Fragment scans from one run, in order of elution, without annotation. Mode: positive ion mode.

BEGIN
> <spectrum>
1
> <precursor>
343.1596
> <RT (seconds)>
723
ProductMz,Int.
77.0355,0.040
105.0337,0.433
118.9190,0.052
128.0623,0.063
131.0882,0.044
133.0983,0.065
149.0561,0.048
149.1395,0.059
153.9909,0.044
163.0726,1.000
164.0786,0.153
172.9872,0.044
173.0219,0.057
240.0765,0.040
294.8784,0.038
318.8779,0.042
320.9942,0.071
323.2297,0.034
336.8668,0.042
341.1923,0.034
END

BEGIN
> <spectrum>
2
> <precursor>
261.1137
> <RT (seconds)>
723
ProductMz,Int.
125.0963,0.052
131.1040,0.052
133.9702,0.052
188.9557,0.074
198.9395,0.064
203.0097,0.113
224.9466,0.062
230.0658,0.057
236.9048,0.062
239.0294,0.049
261.1097,1.000
END

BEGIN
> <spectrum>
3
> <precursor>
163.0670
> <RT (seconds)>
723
ProductMz,Int.
101.9635,0.077
105.0323,1.000
106.9640,0.084
117.9786,0.124
119.9663,0.095
127.9841,0.102
139.9831,0.153
END

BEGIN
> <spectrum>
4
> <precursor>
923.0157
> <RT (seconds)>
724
ProductMz,Int.
183.9512,0.057
229.9235,0.051
236.9569,0.043
245.9383,0.104
246.9177,0.043
247.9343,0.126
250.9123,0.087
261.1239,0.046
319.9314,0.084
320.9372,0.041
321.9290,0.232
340.9260,0.046
341.9288,0.047
360.9273,0.042
433.9442,0.062
452.9559,0.049
453.9398,0.087
454.9322,0.084
545.9484,0.067
565.9670,0.261
566.9358,0.050
657.9722,0.072
677.9785,0.461
678.9724,0.054
789.9873,0.574
790.9638,0.086
807.9902,0.061
923.0111,1.000
END

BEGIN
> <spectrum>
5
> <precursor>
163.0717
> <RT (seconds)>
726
ProductMz,Int.
77.0367,0.088
95.0505,0.085
97.9945,0.088
102.0016,0.064
105.0331,0.451
114.9535,0.056
117.9775,0.120
121.9520,0.059
139.9809,0.053
145.0452,0.045
145.9538,0.051
151.9834,0.091
159.9656,0.088
163.0755,1.000
END

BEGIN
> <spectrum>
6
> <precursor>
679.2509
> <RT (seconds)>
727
ProductMz,Int.
126.0265,0.055
215.0128,0.050
259.8320,0.042
282.0934,0.087
299.9252,0.060
329.9387,0.052
337.1050,0.719
338.0998,0.178
364.3691,0.050
364.9594,0.071
365.1348,1.000
366.1390,0.362
367.1398,0.060
369.0296,0.052
391.0725,0.042
416.8078,0.045
440.6769,0.081
467.0067,0.089
480.9270,0.042
535.0648,0.066
536.5643,0.047
538.6924,0.047
559.8746,0.076
574.9196,0.063
581.6880,0.058
617.0306,0.060
623.8831,0.047
END

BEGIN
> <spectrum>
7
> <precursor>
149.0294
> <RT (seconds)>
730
ProductMz,Int.
95.0476,0.059
105.0333,1.000
106.0401,0.102
106.8679,0.036
113.9647,0.057
122.0187,0.050
130.0120,0.057
131.9748,0.055
132.0071,0.046
135.1009,0.171
END

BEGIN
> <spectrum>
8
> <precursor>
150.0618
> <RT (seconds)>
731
ProductMz,Int.
104.9520,0.107
105.0331,1.000
105.1011,0.089
113.9624,0.147
120.8703,0.125
122.0209,0.107
132.0033,0.107
134.0969,0.085
136.1130,0.098
150.0653,0.446
END

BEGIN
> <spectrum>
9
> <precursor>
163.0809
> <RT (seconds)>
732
ProductMz,Int.
99.9705,0.256
105.0143,0.222
105.0324,1.000
139.0416,0.214
139.9805,0.538
END

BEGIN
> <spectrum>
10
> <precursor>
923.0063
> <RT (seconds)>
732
ProductMz,Int.
175.9840,0.042
182.9693,0.035
229.9208,0.045
245.9375,0.059
247.9330,0.111
248.9149,0.036
299.9297,0.056
319.9340,0.062
320.9207,0.042
321.9272,0.137
337.9438,0.048
339.9380,0.033
341.9373,0.044
433.9454,0.041
451.9514,0.070
453.9467,0.049
454.9359,0.039
545.9553,0.058
563.9611,0.063
565.9656,0.182
566.9716,0.038
657.9759,0.068
677.9742,0.330
678.9630,0.085
789.9890,0.544
790.9941,0.055
807.9935,0.062
923.0142,1.000
END

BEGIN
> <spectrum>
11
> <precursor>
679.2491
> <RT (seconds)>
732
ProductMz,Int.
184.9842,0.032
214.9996,0.035
248.0913,0.038
337.1064,0.603
338.1106,0.146
339.1131,0.038
340.1404,0.030
365.0831,0.041
365.1346,1.000
366.1008,0.030
366.1411,0.257
367.1421,0.088
396.6754,0.035
405.0154,0.038
406.4480,0.048
412.8460,0.030
513.4308,0.033
539.9061,0.032
547.0345,0.057
551.7432,0.030
583.9399,0.030
589.3022,0.046
594.7040,0.043
594.8893,0.032
609.8375,0.043
610.5856,0.061
626.4929,0.032
669.9327,0.035
END

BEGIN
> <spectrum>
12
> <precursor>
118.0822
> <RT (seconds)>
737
ProductMz,Int.
94.9457,1.000
END

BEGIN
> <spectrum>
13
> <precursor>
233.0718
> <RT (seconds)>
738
ProductMz,Int.
105.0308,1.000
199.8298,0.435
205.9248,0.185
208.9792,0.217
224.0896,0.315
224.9380,0.206
226.9803,0.250
END

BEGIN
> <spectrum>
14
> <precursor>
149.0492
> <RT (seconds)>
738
ProductMz,Int.
105.0331,1.000
106.0392,0.085
121.0294,0.137
121.1032,0.123
123.9732,0.094
126.0400,0.151
132.0082,0.151
133.0600,0.123
END

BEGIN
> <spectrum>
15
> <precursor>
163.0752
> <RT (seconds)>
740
ProductMz,Int.
78.0425,0.056
83.0487,0.052
84.9451,0.056
84.9558,0.083
98.9557,0.050
101.9851,0.081
105.0320,0.492
106.0326,0.050
117.0560,0.040
117.9577,0.062
117.9786,0.108
131.9768,0.058
139.9830,0.088
149.9837,0.075
163.0735,1.000
END

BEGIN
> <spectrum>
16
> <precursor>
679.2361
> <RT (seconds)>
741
ProductMz,Int.
84.0261,0.054
130.9986,0.054
165.0763,0.041
203.0652,0.058
296.8963,0.054
318.8330,0.054
337.1016,0.542
337.3784,0.041
338.0710,0.034
338.1133,0.093
339.1148,0.041
339.3898,0.043
358.8270,0.032
362.8924,0.074
365.0758,0.032
365.1380,1.000
365.7347,0.037
366.1397,0.339
401.8745,0.054
416.7668,0.039
486.7109,0.037
526.2468,0.073
529.8768,0.056
558.6855,0.074
579.1769,0.037
581.6951,0.039
602.4766,0.041
615.0327,0.035
END

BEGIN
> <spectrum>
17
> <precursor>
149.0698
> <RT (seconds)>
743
ProductMz,Int.
105.0324,1.000
106.0389,0.120
122.0163,0.079
125.9623,0.071
128.0213,0.139
131.9541,0.071
135.1077,0.214
137.1560,0.097
END

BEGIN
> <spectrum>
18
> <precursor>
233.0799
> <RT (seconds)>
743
ProductMz,Int.
105.0320,0.118
115.0046,0.019
136.0065,0.019
163.0077,0.017
174.9702,0.029
178.9987,0.020
187.9396,0.040
188.9236,0.017
196.9811,0.026
201.9591,0.021
208.0504,0.024
209.0643,0.062
209.9502,0.021
215.0259,0.024
218.0455,0.027
218.0671,0.036
221.0036,0.018
227.9614,0.016
233.0783,1.000
END

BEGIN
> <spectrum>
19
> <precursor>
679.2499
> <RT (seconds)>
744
ProductMz,Int.
95.9682,0.037
143.1096,0.032
150.0593,0.037
303.8911,0.037
311.9477,0.028
337.1030,0.406
338.1084,0.078
339.1036,0.030
364.9463,0.035
365.0431,0.028
365.0908,0.043
365.1348,1.000
366.1418,0.339
367.1554,0.053
426.9774,0.033
466.1348,0.030
469.0943,0.035
475.6506,0.047
482.7057,0.037
494.9246,0.045
497.9369,0.033
505.9423,0.037
535.2903,0.033
563.5900,0.047
611.9333,0.040
619.9269,0.035
655.0538,0.033
END

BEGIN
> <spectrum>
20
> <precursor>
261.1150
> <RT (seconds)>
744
ProductMz,Int.
98.9756,0.055
109.0990,0.091
144.9563,0.058
179.0021,0.044
197.9201,0.058
217.8669,0.055
246.1000,0.124
258.9169,0.058
261.1116,1.000
END

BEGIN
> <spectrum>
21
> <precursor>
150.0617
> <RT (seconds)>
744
ProductMz,Int.
80.9927,0.065
95.0463,0.107
104.0054,0.065
105.0333,1.000
106.0370,0.069
107.0871,0.080
112.9897,0.103
115.0529,0.073
123.0459,0.130
126.9703,0.126
135.1035,0.322
150.0637,0.448
END

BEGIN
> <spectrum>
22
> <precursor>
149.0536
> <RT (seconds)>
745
ProductMz,Int.
77.0369,0.077
102.9505,0.058
105.0323,1.000
113.8549,0.066
122.0957,0.085
125.0025,0.055
132.0037,0.071
135.1031,0.272
136.9820,0.063
END

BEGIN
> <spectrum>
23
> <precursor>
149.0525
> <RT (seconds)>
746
ProductMz,Int.
77.0407,0.126
99.0042,0.058
105.0328,1.000
128.0188,0.066
132.0089,0.112
135.1081,0.060
END

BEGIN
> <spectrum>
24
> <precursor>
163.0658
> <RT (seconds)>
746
ProductMz,Int.
91.0534,0.123
105.0333,1.000
116.9641,0.107
END

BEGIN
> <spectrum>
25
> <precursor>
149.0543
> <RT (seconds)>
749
ProductMz,Int.
77.0402,0.082
95.0500,0.062
105.0339,1.000
106.0358,0.137
130.9372,0.072
135.1048,0.065
END

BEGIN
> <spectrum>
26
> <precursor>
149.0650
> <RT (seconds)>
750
ProductMz,Int.
95.0466,0.069
105.0329,1.000
120.0541,0.061
130.0063,0.061
135.1059,0.219
END

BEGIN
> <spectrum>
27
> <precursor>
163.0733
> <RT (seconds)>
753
ProductMz,Int.
98.9758,0.085
105.0333,0.354
106.0376,0.045
149.0435,0.079
163.0750,1.000
END

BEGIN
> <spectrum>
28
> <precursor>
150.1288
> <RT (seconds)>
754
ProductMz,Int.
90.9034,0.041
94.9978,0.051
95.0488,0.043
103.0733,0.037
105.0338,0.456
106.0365,0.051
109.0630,0.034
123.9878,0.044
131.9339,0.077
132.0057,0.027
135.0408,0.051
135.1056,0.031
140.9385,0.032
144.9797,0.036
146.0288,0.078
150.1276,1.000
END

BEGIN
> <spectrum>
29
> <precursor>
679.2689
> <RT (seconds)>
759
ProductMz,Int.
114.0542,0.052
337.1053,0.490
338.1065,0.110
360.2879,0.044
365.1343,1.000
365.3355,0.046
366.1424,0.233
366.8572,0.037
367.1390,0.034
368.8201,0.034
384.8311,0.034
391.0876,0.036
416.7295,0.034
438.2217,0.041
451.7643,0.036
472.8491,0.050
492.9530,0.050
514.8145,0.044
562.8240,0.073
564.8394,0.039
572.2202,0.053
579.5084,0.039
589.4813,0.044
592.0402,0.043
592.9160,0.036
604.7339,0.044
612.2679,0.069
672.5529,0.039
END

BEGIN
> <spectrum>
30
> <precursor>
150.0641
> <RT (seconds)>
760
ProductMz,Int.
105.0343,0.562
105.0674,0.064
106.0387,0.070
121.0627,0.083
132.0054,0.219
135.1043,0.188
150.0642,1.000
END

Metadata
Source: Homo sapiens
MS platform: maXis
Material: feces
Data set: Danone fermentation study
Keywords: fecal, fermentation, fermented foods
